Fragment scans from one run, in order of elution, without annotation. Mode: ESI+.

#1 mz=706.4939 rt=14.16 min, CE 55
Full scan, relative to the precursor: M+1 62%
mass/charge = 57.0707, 71.0872, 91.0549, 103.8856, 147.1169, 178.0780, 179.0861, 233.0366, 251.0472, 304.8609, 304.8821, 327.0784, 328.0807, 383.1410, 384.1440, 439.2035, 439.2346, 440.2078, 444.7366, 495.2655, 590.7561, 670.8152
INTENSITY = 25, 2, 3, 2, 5, 4, 4, 3, 14, 5, 9, 100, 9, 43, 3, 28, 3, 5, 2, 7, 2, 2

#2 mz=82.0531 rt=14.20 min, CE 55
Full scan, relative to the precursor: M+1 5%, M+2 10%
mass/charge = 54.0347, 56.0503, 67.0425, 79.0549, 82.0532
INTENSITY = 13, 100, 2, 3, 3

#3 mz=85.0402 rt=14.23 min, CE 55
mass/charge = 56.0504, 57.0538, 58.0660, 68.0503, 85.0404
INTENSITY = 13, 13, 31, 44, 100

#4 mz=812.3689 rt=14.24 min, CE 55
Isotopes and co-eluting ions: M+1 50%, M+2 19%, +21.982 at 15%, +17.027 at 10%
mass/charge = 72.0815, 102.0555, 113.0714, 155.1180, 178.0779, 179.0857, 180.0890, 251.0469
INTENSITY = 5, 2, 4, 6, 46, 100, 6, 2

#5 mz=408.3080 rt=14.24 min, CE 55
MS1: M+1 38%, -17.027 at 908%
mass/charge = 66.0254, 71.0104, 74.0457, 79.9470, 81.0192, 88.0759, 94.0271, 158.8678, 208.8703, 304.8742
INTENSITY = 24, 29, 27, 23, 100, 27, 31, 26, 30, 62

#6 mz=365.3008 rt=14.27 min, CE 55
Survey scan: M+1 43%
mass/charge = 55.0550, 69.0705, 72.9378, 81.0705, 83.0860, 89.9642, 160.0186, 299.7875, 302.8563
INTENSITY = 71, 99, 51, 60, 64, 100, 49, 52, 48

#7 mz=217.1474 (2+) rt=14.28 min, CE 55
mass/charge = 55.0551, 56.5387, 58.6497, 63.2331, 65.7524, 69.0706, 75.9736, 89.9643, 105.0706, 107.0612, 108.0561, 122.0714, 133.0764, 133.1012, 134.0715, 134.0846, 138.9947, 148.0872, 149.0826, 158.0716, 161.0826, 161.1324, 175.0981, 176.0931, 177.1011, 278.6255, 326.0842, 375.1578
INTENSITY = 65, 40, 39, 41, 42, 89, 37, 65, 39, 36, 42, 53, 39, 38, 56, 39, 95, 48, 52, 90, 37, 52, 100, 82, 70, 44, 35, 37

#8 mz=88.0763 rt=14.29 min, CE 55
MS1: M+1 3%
mass/charge = 67.9251, 70.0658, 70.8918, 88.0763
INTENSITY = 1, 5, 1, 100

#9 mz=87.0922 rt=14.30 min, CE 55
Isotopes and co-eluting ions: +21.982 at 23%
mass/charge = 58.0660, 60.0239, 70.0659, 87.0923
INTENSITY = 7, 6, 50, 100

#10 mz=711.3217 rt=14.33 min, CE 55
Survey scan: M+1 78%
mass/charge = 69.0706, 86.0970, 165.0701, 166.0734, 178.0779, 179.0857
INTENSITY = 3, 6, 100, 7, 12, 31

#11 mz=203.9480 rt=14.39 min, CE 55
mass/charge = 60.8971, 72.9380, 80.9108, 93.0706, 94.0656, 95.0861, 105.0702, 107.0859, 110.0716, 113.9639, 119.0859, 121.0764, 122.0717, 131.9739, 133.1014, 133.9553, 134.0715, 136.0873, 148.8593, 149.0236, 161.0824, 163.0982, 164.1323, 187.0983
INTENSITY = 40, 43, 36, 53, 46, 52, 38, 34, 66, 99, 47, 44, 41, 43, 36, 37, 45, 62, 45, 100, 55, 52, 47, 34

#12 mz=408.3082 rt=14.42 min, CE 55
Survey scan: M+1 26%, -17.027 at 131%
mass/charge = 64.0926, 65.8945, 65.9193, 65.9419, 81.0193, 94.0268, 130.1250, 170.0804, 250.1312, 281.9216, 304.8760, 352.3108, 397.6862
INTENSITY = 20, 21, 21, 25, 100, 73, 18, 21, 22, 23, 43, 22, 23

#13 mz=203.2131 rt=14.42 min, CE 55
mass/charge = 67.0301, 73.9449, 74.1019, 81.0452, 93.0452, 95.0607, 110.0717, 119.0609, 121.0435, 134.0714, 135.0669, 136.0870, 146.0717, 161.0825, 162.1028, 163.0979
INTENSITY = 29, 35, 30, 38, 49, 60, 41, 41, 49, 65, 49, 34, 50, 100, 39, 42

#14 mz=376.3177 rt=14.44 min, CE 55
mass/charge = 56.8909, 58.9300, 81.0706, 85.0247, 115.9231, 147.8229, 174.1435, 183.0285, 211.9570, 224.9260, 374.8004
INTENSITY = 84, 83, 84, 78, 80, 88, 73, 100, 92, 80, 93

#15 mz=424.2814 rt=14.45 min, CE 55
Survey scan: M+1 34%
mass/charge = 54.9558, 88.0763, 111.0295, 143.0477, 145.9101, 178.0784, 179.0857, 206.8303, 206.8392, 237.0073, 303.0148, 304.8676, 418.4965
INTENSITY = 44, 55, 42, 49, 50, 76, 100, 73, 52, 47, 46, 63, 47

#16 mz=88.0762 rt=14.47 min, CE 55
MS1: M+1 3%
mass/charge = 70.0658, 88.0763
INTENSITY = 4, 100

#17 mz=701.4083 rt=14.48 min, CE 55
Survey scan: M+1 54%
mass/charge = 55.0551, 57.0706, 69.0707, 80.8795, 81.0703, 83.0862, 89.9642, 95.0860, 107.0860, 119.0857, 128.9636, 178.0778, 179.0858, 193.1116, 207.0580, 207.0677, 234.2137, 245.1893, 251.0479, 266.0598, 367.1003
INTENSITY = 79, 37, 97, 25, 53, 61, 33, 45, 34, 36, 30, 65, 100, 30, 33, 63, 26, 30, 31, 25, 29

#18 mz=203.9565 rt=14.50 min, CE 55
mass/charge = 56.0502, 72.9379, 81.0705, 93.0451, 93.0705, 95.0609, 95.0862, 105.0703, 107.0607, 109.0762, 110.0717, 113.9641, 120.0560, 121.0433, 121.0639, 121.0764, 122.0716, 134.0715, 135.0665, 135.0917, 135.1169, 136.0871, 146.0714, 149.0234, 161.0824, 162.1024, 163.0978, 164.1056
INTENSITY = 38, 58, 49, 52, 51, 50, 37, 37, 48, 32, 43, 100, 58, 48, 40, 33, 55, 65, 50, 41, 33, 74, 35, 49, 77, 49, 53, 46

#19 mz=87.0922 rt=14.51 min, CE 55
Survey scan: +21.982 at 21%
mass/charge = 70.0659, 74.1063, 78.0958, 87.0923
INTENSITY = 50, 5, 5, 100

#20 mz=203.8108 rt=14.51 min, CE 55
mass/charge = 65.0820, 80.8989, 81.0704, 93.0453, 95.0610, 110.0717, 111.0795, 113.9641, 116.9518, 121.0513, 122.0717, 134.0717, 135.0667, 136.0871, 146.0709, 161.0823, 163.0975, 187.0981
INTENSITY = 41, 46, 43, 43, 61, 39, 44, 43, 36, 35, 59, 44, 44, 71, 43, 100, 40, 36

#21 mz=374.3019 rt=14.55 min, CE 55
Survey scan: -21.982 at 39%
mass/charge = 70.9182, 88.0763, 102.9266, 132.9934, 135.8811, 166.1274, 179.0859, 194.0038, 208.2406, 208.2507, 239.0216, 293.3315
INTENSITY = 92, 72, 62, 53, 53, 58, 98, 54, 57, 100, 60, 61

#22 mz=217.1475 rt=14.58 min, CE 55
mass/charge = 55.0551, 69.0707, 72.9379, 107.0611, 110.0718, 122.0719, 133.1012, 134.0717, 135.0667, 136.0749, 138.9946, 148.0869, 148.9194, 149.0822, 158.0716, 161.0822, 175.0981, 176.0929, 211.9527
INTENSITY = 40, 37, 35, 37, 32, 45, 28, 65, 47, 35, 100, 58, 28, 40, 63, 34, 69, 43, 30

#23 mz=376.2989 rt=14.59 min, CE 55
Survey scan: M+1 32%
mass/charge = 51.6961, 56.1928, 58.3858, 61.2728, 65.4047, 68.0461, 68.1312, 80.3148, 112.6788, 211.8673, 225.3977, 233.3281
INTENSITY = 79, 70, 84, 79, 87, 91, 80, 77, 83, 78, 84, 100

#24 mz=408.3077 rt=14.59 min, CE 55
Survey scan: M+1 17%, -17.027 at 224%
mass/charge = 69.0109, 71.0866, 81.0192, 94.0269, 177.9449, 180.0914, 183.9390, 285.1402, 304.8793
INTENSITY = 36, 43, 94, 100, 34, 32, 34, 35, 45

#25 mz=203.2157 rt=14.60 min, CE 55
mass/charge = 62.0353, 68.0845, 72.8957, 73.9510, 88.0783, 119.0859, 121.0433, 124.0872, 134.0716, 135.0668, 161.0823, 163.0972, 179.9173
INTENSITY = 37, 39, 37, 34, 41, 35, 100, 50, 44, 42, 88, 50, 38

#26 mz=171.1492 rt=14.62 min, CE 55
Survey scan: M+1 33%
mass/charge = 55.0551, 56.9753, 69.0707, 72.0451, 72.0816, 83.0861, 89.0716, 92.0501, 93.0579, 107.0859, 111.0920, 128.0621, 161.8911, 171.1493
INTENSITY = 30, 4, 18, 100, 8, 33, 36, 13, 27, 4, 7, 5, 4, 14

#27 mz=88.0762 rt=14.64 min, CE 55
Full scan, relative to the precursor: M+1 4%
mass/charge = 70.0659, 88.0763
INTENSITY = 3, 100

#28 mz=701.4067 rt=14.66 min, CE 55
mass/charge = 57.0708, 76.0077, 80.9321, 82.9899, 94.9069, 105.9773, 119.0860, 141.1611, 174.2198, 178.0779, 179.0857, 251.0467, 295.2175, 304.8790, 519.4816, 543.4522, 639.4406
INTENSITY = 38, 33, 44, 86, 38, 34, 96, 31, 31, 52, 100, 34, 37, 76, 34, 38, 37

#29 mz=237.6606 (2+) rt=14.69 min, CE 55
mass/charge = 55.0551, 57.0707, 67.0550, 69.0707, 71.0861, 72.9379, 79.0550, 81.0705, 83.0499, 83.0862, 89.9641, 90.9483, 93.0704, 95.0861, 97.0654, 97.1017, 107.0860, 109.1017, 111.0810, 113.9639, 116.9633, 121.1014, 128.9637, 131.9743, 167.0856, 172.0057, 206.0730, 304.8744
INTENSITY = 100, 27, 36, 95, 13, 27, 19, 61, 13, 66, 37, 24, 29, 67, 25, 32, 27, 19, 13, 14, 12, 19, 20, 17, 22, 14, 23, 17

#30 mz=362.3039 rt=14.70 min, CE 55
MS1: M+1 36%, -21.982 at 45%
mass/charge = 75.0017, 99.1061, 99.9108, 117.9539, 231.7412, 250.0630, 251.0461, 304.8725, 326.7761, 344.7466
INTENSITY = 30, 30, 31, 30, 31, 100, 52, 41, 32, 30

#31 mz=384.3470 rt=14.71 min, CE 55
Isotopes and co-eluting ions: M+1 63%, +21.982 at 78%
mass/charge = 55.0550, 57.0707, 57.9432, 67.0550, 69.0706, 81.0704, 83.0862, 119.0858, 121.1010, 216.9168, 224.0896, 229.0009, 234.0400, 298.2039, 328.0827, 352.3625, 355.8957
INTENSITY = 43, 85, 36, 43, 100, 71, 46, 37, 52, 43, 36, 40, 41, 44, 53, 37, 35

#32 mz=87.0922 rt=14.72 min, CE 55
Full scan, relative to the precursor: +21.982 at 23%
mass/charge = 53.6078, 63.2492, 68.4665, 70.0659, 74.3503, 77.5481, 78.4827, 84.7108, 87.0923
INTENSITY = 9, 10, 12, 55, 13, 11, 11, 13, 100

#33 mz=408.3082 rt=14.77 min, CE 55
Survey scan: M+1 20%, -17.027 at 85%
mass/charge = 50.0212, 68.0300, 79.8852, 81.0191, 94.0270, 140.0866, 298.1991, 304.8635, 304.8857
INTENSITY = 20, 21, 18, 100, 63, 20, 23, 91, 50

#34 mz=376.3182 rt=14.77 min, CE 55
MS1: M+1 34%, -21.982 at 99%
mass/charge = 62.0521, 71.0523, 81.0706, 304.8587, 304.8794, 352.8472
INTENSITY = 25, 25, 32, 49, 100, 24

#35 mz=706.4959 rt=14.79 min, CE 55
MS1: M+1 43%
mass/charge = 57.0707, 91.0547, 147.1170, 153.0703, 203.1581, 233.0365, 251.0469, 327.0782, 328.0818, 383.1408, 384.1448, 439.2034, 440.2080, 495.2658
INTENSITY = 22, 3, 4, 3, 3, 4, 14, 100, 8, 40, 5, 26, 4, 7

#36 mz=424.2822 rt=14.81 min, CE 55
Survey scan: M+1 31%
mass/charge = 50.9136, 55.0551, 57.0707, 59.9281, 69.0707, 81.0704, 95.0861, 99.0591, 103.0546, 109.1014, 145.1011, 159.0442, 179.0856, 208.0166, 304.8718, 329.6693
INTENSITY = 32, 38, 40, 31, 41, 57, 64, 33, 31, 42, 34, 100, 56, 69, 42, 33

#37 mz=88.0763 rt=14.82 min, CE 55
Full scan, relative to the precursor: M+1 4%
mass/charge = 59.0534, 70.0659, 81.0148, 88.0763
INTENSITY = 1, 7, 1, 100

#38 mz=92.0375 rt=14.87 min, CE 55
mass/charge = 52.0191, 53.0395, 65.0394
INTENSITY = 100, 28, 94

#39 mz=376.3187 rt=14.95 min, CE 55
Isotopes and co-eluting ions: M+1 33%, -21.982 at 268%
mass/charge = 68.0149, 81.0706, 91.0548, 131.9130, 265.0623, 313.2071, 322.2509, 354.2335, 364.6698
INTENSITY = 31, 54, 43, 32, 100, 31, 43, 31, 33

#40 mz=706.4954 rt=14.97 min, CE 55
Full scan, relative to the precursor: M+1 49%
mass/charge = 57.0707, 91.0548, 147.1171, 153.0701, 233.0366, 251.0470, 304.8786, 327.0782, 328.0814, 383.1408, 384.1443, 439.2036, 440.2072, 495.2661
INTENSITY = 20, 4, 3, 3, 4, 16, 4, 100, 6, 47, 4, 31, 4, 7

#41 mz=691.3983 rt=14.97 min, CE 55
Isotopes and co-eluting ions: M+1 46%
mass/charge = 55.0550, 57.0707, 71.0860, 74.0791, 81.0704, 95.0863, 124.8431, 164.9373, 179.0858, 205.0952, 223.1729, 238.9726, 267.2667, 302.8369, 304.8656, 304.8828
INTENSITY = 35, 58, 60, 43, 65, 51, 34, 33, 100, 68, 36, 42, 32, 30, 72, 54

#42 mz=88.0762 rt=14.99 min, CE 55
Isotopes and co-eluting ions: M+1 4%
mass/charge = 70.0659, 88.0763
INTENSITY = 4, 100

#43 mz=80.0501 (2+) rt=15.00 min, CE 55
mass/charge = 50.7384, 53.0031, 53.0394, 53.9983, 54.0347, 60.8984, 65.6632, 65.7690, 71.2830, 74.2413, 75.2292, 80.0502, 88.3587, 94.2755, 95.0498, 110.2814, 146.0197, 150.6845
INTENSITY = 2, 3, 5, 3, 100, 2, 2, 3, 2, 2, 2, 91, 2, 2, 4, 2, 2, 2

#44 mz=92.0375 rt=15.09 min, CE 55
mass/charge = 52.0190, 65.0394, 89.0025
INTENSITY = 100, 33, 32

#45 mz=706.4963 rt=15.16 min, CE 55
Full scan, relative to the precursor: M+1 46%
mass/charge = 57.0707, 91.0547, 147.1170, 153.0699, 233.0363, 251.0471, 304.8725, 327.0782, 327.1103, 328.0819, 383.1408, 384.1443, 439.2036, 495.2668, 670.2641
INTENSITY = 25, 4, 5, 4, 6, 15, 13, 100, 2, 9, 41, 4, 24, 6, 2

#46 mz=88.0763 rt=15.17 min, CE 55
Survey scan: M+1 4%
mass/charge = 70.0659, 88.0763
INTENSITY = 4, 100

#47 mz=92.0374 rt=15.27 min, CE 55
mass/charge = 52.0191, 59.9311, 65.0394, 66.0159, 79.9682, 89.0026
INTENSITY = 100, 12, 13, 9, 12, 38

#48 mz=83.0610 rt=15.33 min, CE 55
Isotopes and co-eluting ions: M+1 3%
mass/charge = 56.0503, 57.0537, 83.0610
INTENSITY = 100, 3, 65

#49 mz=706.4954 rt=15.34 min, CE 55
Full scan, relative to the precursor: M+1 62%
mass/charge = 57.0708, 91.0549, 147.1170, 153.0702, 203.9613, 233.0365, 251.0468, 304.8771, 327.0784, 328.0821, 369.8248, 383.1410, 384.1440, 439.2035, 440.2072, 495.2649
INTENSITY = 22, 4, 7, 3, 8, 2, 14, 6, 100, 11, 2, 46, 3, 34, 3, 10

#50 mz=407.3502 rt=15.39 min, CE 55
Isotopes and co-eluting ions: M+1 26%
mass/charge = 68.0900, 70.9056, 71.0733, 81.0705, 85.1129, 176.8768, 179.0857, 187.1480, 296.9537, 393.4809
INTENSITY = 66, 56, 73, 57, 60, 54, 100, 58, 56, 60

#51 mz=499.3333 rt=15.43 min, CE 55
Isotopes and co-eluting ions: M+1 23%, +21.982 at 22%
mass/charge = 57.0708, 63.0838, 81.0705, 147.1170, 178.0784, 179.0860, 181.0413, 187.0765, 199.0523, 217.2641, 225.2227, 261.1023, 275.0585, 275.0833, 275.3233, 276.0869, 304.8720, 331.1461, 331.1674, 332.1496, 359.0593, 387.2084, 388.2106, 424.1342
INTENSITY = 34, 3, 3, 5, 4, 7, 8, 3, 6, 3, 3, 3, 3, 100, 3, 6, 8, 83, 6, 10, 4, 25, 5, 3

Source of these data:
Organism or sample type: Bacteroides fragilis
Acquired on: Thermo Q-Exactive HF
Method: Fmoc-derivatization-LC-HRMS
Treatment: 13C-labelled inulin tracer
Strain: ATCC 25285
Time: 24 h
Material: microbial cells
Study: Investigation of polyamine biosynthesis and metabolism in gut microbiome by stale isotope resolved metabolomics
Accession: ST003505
